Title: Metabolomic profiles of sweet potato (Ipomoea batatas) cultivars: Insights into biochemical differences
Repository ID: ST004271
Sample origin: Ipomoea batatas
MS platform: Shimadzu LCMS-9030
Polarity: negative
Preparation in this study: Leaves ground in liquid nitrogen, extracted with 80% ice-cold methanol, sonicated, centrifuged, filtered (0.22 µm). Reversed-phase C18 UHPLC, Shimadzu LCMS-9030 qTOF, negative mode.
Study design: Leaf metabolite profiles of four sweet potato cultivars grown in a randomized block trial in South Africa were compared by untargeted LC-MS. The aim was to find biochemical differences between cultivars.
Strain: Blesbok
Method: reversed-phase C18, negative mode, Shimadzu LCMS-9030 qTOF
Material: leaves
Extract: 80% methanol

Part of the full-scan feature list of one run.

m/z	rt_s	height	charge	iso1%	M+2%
489.2799	482	8.9e2	-	-	-
280.1718	483	2.8e3	-	-	-
447.1522	483	1.8e3	-	-	-
422.8231	483	1.1e3	-	-	-
449.3504	483	1.4e3	-	-	-
448.9144	483	1.3e3	-	-	-
447.4786	483	1.4e3	-	-	-
422.7939	483	1.3e3	-	-	-
349.2061	483	1.3e3	-	-	-
341.1996	483	2.4e3	-	-	-
447.6520	483	1.4e3	-	-	-
422.0034	483	1.1e3	-	-	-
381.2322	484	2.0e3	-	-	-
447.4660	484	1.5e3	-	-	-
421.6248	484	1.2e3	-	-	-
422.1407	484	1.1e3	-	-	-
447.9651	484	2.4e3	-	-	-
435.2525	484	2.5e3	1	30	-
422.0453	484	1.8e3	-	-	-
265.1481	484	9.9e2	-	-	-
447.1799	484	2.0e3	-	-	-
422.0761	484	1.0e3	-	-	-
489.3608	484	8.6e2	-	-	-
421.9001	485	1.5e3	-	-	-
448.9395	485	1.3e3	-	-	-
447.7140	485	9.6e2	-	-	-
422.3387	485	2.1e3	-	-	-
421.7583	485	1.6e3	-	-	-
447.8998	485	1.2e3	-	-	-
461.2686	485	9.0e2	-	-	-
421.5045	485	1.2e3	-	-	-
447.2050	485	1.3e3	-	-	-
409.3118	485	1.3e3	-	-	-
546.1734	485	9.9e2	-	-	-
422.3835	486	1.8e3	-	-	-
421.5913	486	1.8e3	-	-	-
489.2547	486	3.1e3	-	-	-
422.3624	486	2.3e3	-	-	-
421.7449	486	1.9e3	-	-	-
491.2299	486	8.9e2	-	-	-
422.1387	486	1.2e3	-	-	-
423.0936	486	9.7e2	-	-	-
491.2544	486	8.9e2	-	-	-
490.2560	486	1.4e3	-	-	-
448.3475	486	1.4e3	-	-	-
506.2146	486	1.3e3	-	-	-
520.1586	486	8.7e2	-	-	-
458.3756	486	8.4e2	-	-	-
562.1641	487	1.2e3	-	-	-
421.5827	487	1.7e3	2	38	-
421.8816	487	1.6e3	-	-	-
422.6585	487	1.4e3	-	-	-
448.4400	487	1.1e3	-	-	-
422.1057	487	8.3e2	-	-	-
448.0514	488	1.5e3	-	-	-
550.1741	488	9.2e2	-	-	-
422.3352	488	2.0e3	-	-	-
421.7011	488	1.7e3	-	-	-
447.9774	488	1.4e3	-	-	-
448.1017	488	1.4e3	-	-	-
303.2002	488	1.1e3	-	-	-
448.1471	488	9.2e2	-	-	-
447.5003	488	1.7e3	-	-	-
448.2251	488	1.2e3	-	-	-
421.5044	488	9.8e2	-	-	-
421.8308	489	2.3e3	-	-	-
448.4075	489	2.1e3	-	-	-
447.7019	489	1.5e3	-	-	-
421.3980	489	2.1e3	-	-	-
447.9430	489	1.4e3	-	-	-
447.5332	489	1.1e3	-	-	-
575.1710	489	1.4e3	-	-	-
447.4545	489	9.9e2	-	-	-
421.1489	489	8.6e2	-	-	-
659.2549	490	1.9e3	-	-	-
653.3029	490	2.8e3	-	-	-
613.2450	490	2.3e3	-	-	-
447.7963	490	1.5e3	-	-	-
447.7331	490	1.1e3	-	-	-
421.4571	490	8.5e2	-	-	-
279.1666	490	3.1e3	-	-	-
448.0058	490	1.1e3	-	-	-
627.2397	490	9.4e2	-	-	-
515.1211	490	1.9e3	-	-	-
421.7288	490	1.4e3	-	-	-
421.4759	490	9.2e2	-	-	-
519.2139	490	2.1e3	1	25	-
422.5879	490	2.0e3	-	-	-
447.8159	491	1.1e3	-	-	-
654.3064	491	1.1e3	-	-	-
447.5831	491	1.3e3	-	-	-
681.2335	491	9.4e2	-	-	-
421.6630	491	1.3e3	-	-	-
447.4855	491	1.5e3	-	-	-
421.5963	491	1.0e3	-	-	-
421.8827	492	1.5e3	-	-	-
447.7396	492	1.3e3	-	-	-
447.3515	492	1.2e3	-	-	-
421.8517	492	1.0e3	-	-	-
422.1097	492	8.5e2	-	-	-
557.2119	492	2.2e3	-	-	-
541.3184	492	1.9e3	-	-	-
660.2569	492	8.9e2	-	-	-
403.2861	492	3.0e3	1	38	-
447.4653	492	1.8e3	-	-	-
422.0606	492	9.8e2	-	-	-
479.1957	492	1.6e3	-	-	-
448.4055	493	1.1e3	3	70	-
625.2006	493	9.9e2	-	-	-
421.7083	493	1.5e3	-	-	-
447.6861	493	9.3e2	-	-	-
421.4314	493	1.1e3	-	-	-
448.3821	493	2.7e3	-	-	-
279.1666	493	1.8e3	-	-	-
421.4424	493	1.5e3	2	55	-
422.6801	494	8.8e2	-	-	-
561.1557	494	8.4e2	-	-	-
448.3635	494	1.2e3	-	-	-
422.5864	495	1.3e3	-	-	-
447.6981	495	1.2e3	-	-	-
447.8052	495	1.1e3	-	-	-
421.8032	495	1.7e3	-	-	-
794.5192	495	1.0e3	-	-	-
447.4993	496	1.0e3	-	-	-
422.0142	496	1.0e3	-	-	-
621.2737	496	1.6e3	-	-	-
422.3595	496	2.3e3	-	-	-
447.3914	496	3.2e3	-	-	-
793.5163	496	2.1e3	-	-	-
541.1961	496	1.1e3	-	-	-
421.6201	496	9.2e2	-	-	-
421.7310	497	9.5e2	-	-	-
448.4043	498	8.4e2	-	-	-
421.9421	498	1.1e3	-	-	-
421.3343	498	1.1e3	-	-	-
421.4568	498	1.3e3	-	-	-
421.8733	498	1.2e3	-	-	-
421.8055	499	8.7e2	-	-	-
504.3107	499	9.5e2	-	-	-
423.3765	499	2.8e3	-	-	-
423.5173	499	1.2e3	-	-	-
424.4052	499	1.2e3	-	-	-
637.2683	499	1.6e3	1	38	-
421.5584	499	1.0e3	-	-	-
422.1909	499	8.8e2	-	-	-
867.4791	499	1.4e3	1	55	-
423.3487	499	1.0e3	-	-	-
423.6027	499	9.7e2	-	-	-
423.7146	500	1.2e3	-	-	-
710.4859	500	8.5e2	-	-	-
424.5047	500	8.9e2	-	-	-
424.7244	500	1.2e3	-	-	-
424.5540	500	9.4e2	-	-	-
423.8697	500	8.3e2	-	-	-
845.4975	500	1.2e3	-	-	-
429.3017	500	8.9e2	-	-	-
869.4951	501	2.0e3	-	-	-
424.6273	501	9.6e2	-	-	-
255.2333	501	2.3e3	-	-	-
423.4735	501	1.8e3	3	85	-
424.0309	501	8.6e2	-	-	-
423.7184	501	1.3e3	-	-	-
424.7522	501	1.1e3	-	-	-
424.6071	501	9.8e2	-	-	-
871.5099	501	9.4e2	-	-	-
424.6514	501	8.7e2	-	-	-
847.5131	502	1.4e3	-	-	-
481.2113	502	1.8e3	-	-	-
424.6997	502	1.1e3	3	56	-
424.8699	502	1.1e3	-	-	-
525.1797	502	1.1e3	-	-	-
424.0553	502	1.0e3	-	-	-
559.2278	502	2.4e3	-	-	-
521.2299	502	1.6e3	-	-	-
577.1863	502	1.4e3	-	-	-
424.6770	502	1.0e3	-	-	-
423.5864	503	1.1e3	-	-	-
423.9580	503	1.1e3	-	-	-
424.5813	503	8.6e2	-	-	-
424.4787	503	8.5e2	-	-	-
423.6287	503	9.6e2	2	75	-
493.2460	503	8.3e2	-	-	-
543.2117	503	1.4e3	-	-	-
424.7804	503	8.3e2	-	-	-
423.5377	504	1.3e3	-	-	-
421.3549	504	2.1e3	-	-	-
473.2685	504	1.5e3	-	-	-
870.5019	504	1.3e3	-	-	-
563.1706	504	1.0e3	-	-	-
423.6889	504	1.4e3	-	-	-
423.4991	504	9.6e2	-	-	-
627.2155	505	1.2e3	-	-	-
560.2319	505	9.2e2	-	-	-
424.3802	505	1.7e3	-	-	-
423.6023	505	1.5e3	-	-	-
423.4484	505	1.2e3	-	-	-
423.8035	505	8.8e2	-	-	-
424.3642	506	1.6e3	-	-	-
423.7191	506	1.2e3	-	-	-
423.4779	506	1.9e3	-	-	-
